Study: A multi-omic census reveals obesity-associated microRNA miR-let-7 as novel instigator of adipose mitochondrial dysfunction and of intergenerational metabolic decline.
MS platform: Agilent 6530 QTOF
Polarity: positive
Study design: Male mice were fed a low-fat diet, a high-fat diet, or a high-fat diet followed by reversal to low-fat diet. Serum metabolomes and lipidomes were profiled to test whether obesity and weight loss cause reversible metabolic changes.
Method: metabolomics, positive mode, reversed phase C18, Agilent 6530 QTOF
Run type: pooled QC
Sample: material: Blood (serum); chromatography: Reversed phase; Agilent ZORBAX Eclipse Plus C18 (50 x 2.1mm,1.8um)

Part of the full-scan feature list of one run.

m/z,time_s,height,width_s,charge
349.233,520,1.2e3,3,-
427.299,520,1.2e3,4,-
1014.686,520,1.0e3,24,-
501.364,520,1.0e3,3,-
964.744,520,9.4e2,6,-
486.189,520,8.2e2,6,-
452.513,520,7.1e2,7,-
717.125,520,6.1e2,10,-
483.241,520,5.6e2,4,-
93.033,520,5.5e2,7,-
936.748,520,5.3e2,5,-
418.306,520,1.4e3,8,-
1011.675,520,1.4e3,31,1
172.095,520,9.2e2,5,-
475.270,520,7.7e2,3,-
964.754,520,7.6e2,5,-
558.408,520,7.4e2,4,-
728.584,520,7.1e2,5,-
488.872,520,6.4e2,3,-
921.702,520,6.0e2,4,-
985.712,521,9.8e2,31,-
502.372,521,8.1e2,1,-
380.333,521,7.6e2,6,-
151.102,521,7.6e2,4,-
924.009,521,7.0e2,13,-
243.127,521,7.0e2,3,-
399.312,521,5.6e2,5,-
462.854,521,5.6e2,6,-
530.349,521,5.2e2,6,-
471.277,521,1.5e3,8,-
473.276,521,1.4e3,6,-
361.224,521,1.4e3,5,-
298.346,521,1.4e3,65,-
920.687,521,1.1e3,12,-
1028.650,521,7.5e2,9,-
943.701,521,7.4e2,30,-
556.422,521,6.9e2,9,-
471.838,521,6.0e2,4,-
928.729,521,5.8e2,8,-
971.723,521,5.7e2,3,-
945.993,521,5.4e2,3,-
466.392,521,5.3e2,5,-
598.626,521,1.6e3,11,-
200.239,521,7.8e2,4,-
102.238,521,7.5e2,9,-
758.219,521,7.2e2,15,-
143.131,521,7.0e2,5,-
558.419,521,6.3e2,4,-
315.175,521,6.0e2,2,-
226.111,521,5.6e2,5,-
746.888,521,5.4e2,9,-
301.155,521,5.3e2,4,-
271.152,523,1.4e3,9,-
144.035,523,1.2e3,32,-
590.426,523,1.1e3,25,-
664.457,523,1.1e3,21,-
341.267,523,9.3e2,12,-
561.377,523,6.6e2,4,-
877.660,523,6.5e2,4,-
361.341,523,6.4e2,9,-
955.713,523,5.7e2,4,1
760.823,523,5.3e2,6,-
591.413,523,4.7e2,5,-
434.198,523,1.2e3,4,-
327.188,523,1.0e3,7,-
279.156,523,6.8e2,3,-
389.235,523,5.3e2,2,-
475.287,523,5.1e2,3,-
999.694,524,1.7e3,76,-
352.337,524,1.6e3,33,-
378.895,524,1.1e3,2,-
256.178,524,8.4e2,9,-
109.075,524,7.1e2,6,-
624.850,524,7.0e2,8,-
917.399,524,5.8e2,4,-
816.654,524,4.7e2,3,-
459.282,524,1.7e3,10,-
471.266,524,1.3e3,2,-
969.733,524,1.0e3,27,-
421.485,524,9.5e2,2,-
80.947,524,7.4e2,16,-
916.412,524,6.7e2,4,-
406.950,524,5.3e2,3,-
584.471,524,1.3e3,10,-
104.038,524,1.3e3,12,-
560.366,524,9.3e2,7,-
628.502,524,8.7e2,4,-
131.962,524,6.4e2,2,-
329.194,525,1.2e3,9,-
440.325,525,7.3e2,4,-
672.515,525,7.3e2,6,-
354.333,525,6.9e2,6,-
387.236,525,6.6e2,1,-
238.179,525,6.5e2,2,-
398.240,525,6.5e2,3,-
955.725,525,6.2e2,3,-
353.339,525,5.4e2,3,-
983.713,525,1.6e3,51,1
273.170,525,1.3e3,3,-
992.741,525,1.3e3,16,1
108.079,525,9.5e2,24,-
118.121,525,8.8e2,6,-
772.612,525,8.0e2,15,-
473.141,525,7.8e2,2,-
599.630,525,7.3e2,13,-
877.647,525,7.2e2,2,-
397.231,525,6.6e2,2,-
685.444,525,6.1e2,5,-
1001.717,525,6.0e2,5,-
614.458,525,5.8e2,5,-
195.124,525,1.8e3,9,-
64.104,525,1.2e3,10,-
239.154,525,1.2e3,3,-
418.306,525,1.1e3,4,-
194.153,525,9.2e2,3,-
964.772,525,8.7e2,4,-
433.563,525,8.5e2,3,-
482.220,525,7.6e2,2,-
517.346,525,5.6e2,5,-
543.382,525,5.1e2,5,-
360.341,525,1.7e3,40,-
810.558,525,1.6e3,41,1
832.631,525,1.0e3,10,-
915.427,525,1.0e3,3,-
216.921,525,8.5e2,2,-
526.417,525,6.9e2,8,-
464.371,525,6.4e2,5,-
305.161,525,6.1e2,3,-
151.097,525,6.1e2,4,-
902.426,525,6.0e2,9,-
772.604,525,5.5e2,3,-
271.158,526,1.3e3,2,-
509.283,526,1.3e3,13,-
106.954,526,8.8e2,25,-
978.757,526,8.1e2,37,-
288.176,526,7.0e2,3,-
62.929,526,6.3e2,5,-
771.485,526,6.1e2,4,-
986.713,526,5.5e2,4,-
686.434,526,5.4e2,2,-
760.586,526,1.1e3,3,-
270.312,526,9.3e2,3,-
1000.701,526,8.6e2,19,-
1015.695,526,8.3e2,15,-
718.834,526,7.4e2,17,-
474.942,526,6.8e2,5,-
310.911,526,6.8e2,8,-
960.963,526,4.7e2,3,-
471.278,526,1.4e3,3,-
427.305,526,1.2e3,4,-
876.661,526,1.1e3,11,-
679.472,526,9.3e2,14,-
789.601,526,8.3e2,7,-
150.112,526,8.1e2,1,-
251.184,526,7.7e2,5,-
541.445,526,7.1e2,8,-
470.320,526,6.2e2,2,-
412.284,526,6.1e2,3,-
610.913,526,6.0e2,2,-
179.129,526,6.0e2,7,-
960.974,526,6.0e2,9,-
832.229,526,5.2e2,3,-
315.177,526,5.2e2,2,-
413.313,527,1.7e3,9,-
468.410,527,1.5e3,18,-
425.353,527,1.2e3,2,-
901.433,527,1.0e3,11,-
438.368,527,8.0e2,8,-
444.304,527,7.3e2,4,-
502.169,527,7.1e2,2,-
833.635,527,6.6e2,4,-
473.132,527,6.2e2,5,-
979.757,527,4.6e2,3,-
565.329,527,1.1e3,10,-
941.703,527,1.1e3,33,1
331.211,527,1.1e3,7,-
560.374,527,9.0e2,5,-
694.142,527,8.9e2,51,-
256.181,527,8.5e2,2,-
896.484,527,7.7e2,8,-
108.076,527,7.2e2,5,-
380.337,527,7.1e2,6,-
591.428,527,6.7e2,5,-
647.484,527,6.5e2,6,-
172.094,527,6.2e2,5,-
556.861,527,5.6e2,11,-
896.794,527,5.4e2,9,-
936.759,527,4.7e2,3,-
864.511,527,3.8e2,2,-
406.302,527,1.5e3,8,-
341.361,527,1.4e3,37,-
309.130,527,1.2e3,14,-
167.034,527,1.2e3,49,-
788.606,527,1.1e3,5,-
760.575,527,1.1e3,4,1
723.507,527,1.0e3,32,-
270.981,527,9.7e2,3,-
561.370,527,8.3e2,8,-
854.587,527,8.3e2,5,-
854.794,527,6.8e2,2,-
326.874,527,6.6e2,5,-
328.198,527,6.4e2,2,-
916.414,527,6.1e2,4,-
689.493,527,5.9e2,8,-
745.589,527,5.2e2,4,-
287.145,527,5.0e2,4,-
228.391,527,4.8e2,8,-
117.100,527,4.7e2,1,-
328.383,528,1.2e3,15,-
335.220,528,6.9e2,9,-
362.339,528,6.3e2,5,-
453.391,528,5.7e2,3,-
862.613,528,5.3e2,3,-
416.249,528,4.7e2,3,-
716.549,528,1.6e3,4,1
284.330,528,1.5e3,5,-
664.450,528,9.4e2,3,-
992.752,528,8.7e2,4,-
512.405,528,8.3e2,13,-
486.200,528,7.7e2,9,-
1015.688,528,7.5e2,17,-
424.358,528,7.2e2,2,-
460.283,528,6.5e2,5,-
748.423,528,6.3e2,3,-
626.656,528,4.8e2,6,-
862.591,528,4.7e2,3,-
746.887,528,4.4e2,3,-
349.236,528,1.8e3,7,-
313.177,528,8.0e2,4,-
970.740,528,7.9e2,7,-
194.143,528,7.2e2,6,-
398.244,528,5.8e2,2,-
271.152,529,1.4e3,4,-
429.285,529,8.7e2,5,-
435.204,529,7.9e2,6,-
104.065,529,7.9e2,19,-
177.115,529,7.4e2,2,-
546.405,529,6.9e2,3,-
978.769,529,5.8e2,3,-
238.181,529,5.4e2,3,-
981.694,529,4.9e2,3,-
906.825,529,1.0e3,8,-
985.717,529,9.2e2,6,-
256.177,529,7.7e2,3,-
833.624,529,6.8e2,3,-
101.154,529,6.5e2,4,-
678.474,529,1.6e3,25,-
124.086,529,1.5e3,43,-
332.207,529,9.1e2,4,-
723.497,529,8.8e2,3,-
106.087,529,8.6e2,3,-
567.301,529,5.7e2,2,-
556.419,529,5.2e2,3,-
634.450,530,1.2e3,7,-
102.083,530,8.9e2,3,-
677.479,530,6.7e2,2,-
958.687,530,4.9e2,5,-
683.438,530,4.7e2,3,-
106.041,530,6.9e2,18,-
650.853,530,6.8e2,5,-
304.172,530,6.7e2,2,-
502.173,530,5.1e2,2,-
270.978,530,1.1e3,27,-
115.082,530,6.4e2,12,-
428.300,530,6.2e2,3,-
542.919,530,5.5e2,4,-
361.343,530,5.1e2,2,-
716.122,531,1.2e3,47,-
700.548,531,7.8e2,5,-
226.110,531,6.0e2,12,-
309.221,531,5.3e2,5,-
634.459,531,1.3e3,7,-
788.602,531,1.1e3,3,-
385.286,531,9.3e2,7,-
633.453,531,7.9e2,5,-
385.185,531,6.9e2,3,-
470.325,531,6.2e2,5,-
986.719,531,5.3e2,4,-
981.707,531,4.4e2,2,-
331.209,531,1.2e3,3,-
482.222,531,1.1e3,11,-
523.320,531,6.9e2,4,-
473.144,531,5.9e2,14,-
705.497,531,5.7e2,14,-
692.835,531,5.2e2,3,-
310.914,531,5.2e2,5,-
960.963,531,4.8e2,4,-
343.376,532,1.1e3,43,-
473.290,532,9.5e2,3,-
200.237,532,9.4e2,15,-
723.508,532,8.9e2,8,-
337.165,532,7.8e2,2,-
993.748,532,7.1e2,13,-
815.509,532,6.0e2,4,-
637.309,532,5.8e2,5,-
474.937,532,5.7e2,1,-
394.329,532,5.7e2,5,-
432.260,532,5.0e2,4,-
665.455,532,5.0e2,4,-
127.239,532,4.9e2,11,-
407.206,532,1.6e3,32,-
378.898,532,1.4e3,13,-
481.248,532,1.1e3,3,-
173.078,532,1.0e3,15,-
546.393,532,8.3e2,5,-
424.358,532,8.2e2,17,-
256.181,532,8.1e2,12,-
341.265,532,7.6e2,3,-
943.696,532,7.6e2,27,-
567.305,532,6.9e2,4,-
521.245,532,6.7e2,5,-
343.182,532,5.9e2,3,-
563.369,532,5.8e2,4,-
612.607,532,5.8e2,6,-
605.407,532,5.4e2,7,-
748.436,532,4.9e2,4,-
456.310,533,1.7e3,21,-
487.173,533,1.1e3,15,-
457.163,533,1.1e3,9,-
589.427,533,8.0e2,7,-
1006.741,533,6.8e2,23,-
1028.648,533,6.3e2,3,-
979.763,533,4.9e2,4,-
760.821,533,4.7e2,6,-
383.202,534,1.7e3,7,-
360.338,534,1.4e3,14,-
545.402,534,1.4e3,6,1
459.283,534,1.3e3,11,-
128.151,534,1.3e3,47,-
873.619,534,1.1e3,33,-
356.351,534,1.1e3,6,-
172.095,534,1.1e3,20,-
371.315,534,9.2e2,21,-
811.560,534,8.8e2,5,-
361.218,534,8.5e2,6,-
664.463,534,8.1e2,6,-
526.427,534,6.7e2,3,-
328.316,534,5.6e2,4,-
556.862,534,4.5e2,7,-
284.331,534,1.1e3,8,-
279.158,534,7.8e2,16,-
228.131,534,7.7e2,4,-
656.525,534,7.3e2,11,-
251.187,534,7.0e2,7,-
123.088,534,6.7e2,7,-
289.176,534,6.4e2,10,-
942.716,534,6.1e2,12,-
328.199,534,6.0e2,10,-
543.380,534,6.0e2,11,-
528.398,534,5.3e2,6,-
928.723,534,5.2e2,16,-
647.473,534,4.6e2,10,-
294.179,534,1.6e3,20,-
503.152,534,1.1e3,9,-
1027.659,534,8.0e2,12,-
313.181,534,7.6e2,3,-
469.323,534,6.5e2,6,-
251.183,534,6.0e2,8,-
746.436,534,5.7e2,8,-
131.960,534,5.7e2,4,-
727.464,534,5.5e2,5,-
414.320,536,1.3e3,6,-
1027.644,536,8.0e2,22,-
922.543,536,6.1e2,13,-
474.944,536,5.5e2,4,-
136.056,537,1.4e3,21,-
329.191,537,1.3e3,10,-
634.450,537,1.2e3,7,-
212.126,537,9.8e2,8,-
347.312,537,9.3e2,4,-
304.175,537,8.0e2,15,-
80.948,537,7.7e2,29,-
874.621,537,7.0e2,16,-
476.315,537,5.8e2,8,-
612.596,537,4.6e2,6,-
171.071,538,1.4e3,26,-
90.936,538,1.3e3,57,-
356.356,538,7.7e2,11,-
922.790,538,7.7e2,9,-
474.938,538,6.4e2,8,-
558.423,538,5.7e2,8,-
568.472,538,5.5e2,8,-
970.726,538,5.2e2,11,-
406.297,538,1.3e3,7,-
393.298,538,1.1e3,14,-
900.450,538,9.8e2,9,-
392.287,538,9.6e2,11,-
957.680,538,8.6e2,20,-
895.489,538,7.8e2,6,-
394.334,538,6.3e2,8,-
315.178,538,5.4e2,8,-
195.125,540,1.7e3,25,-
328.382,540,1.3e3,17,-
466.535,540,1.2e3,7,-
481.239,540,1.0e3,8,-
612.498,540,6.9e2,7,-
425.209,540,6.3e2,7,-
581.306,540,5.9e2,7,-
309.225,540,5.6e2,6,-
512.416,540,5.3e2,8,-
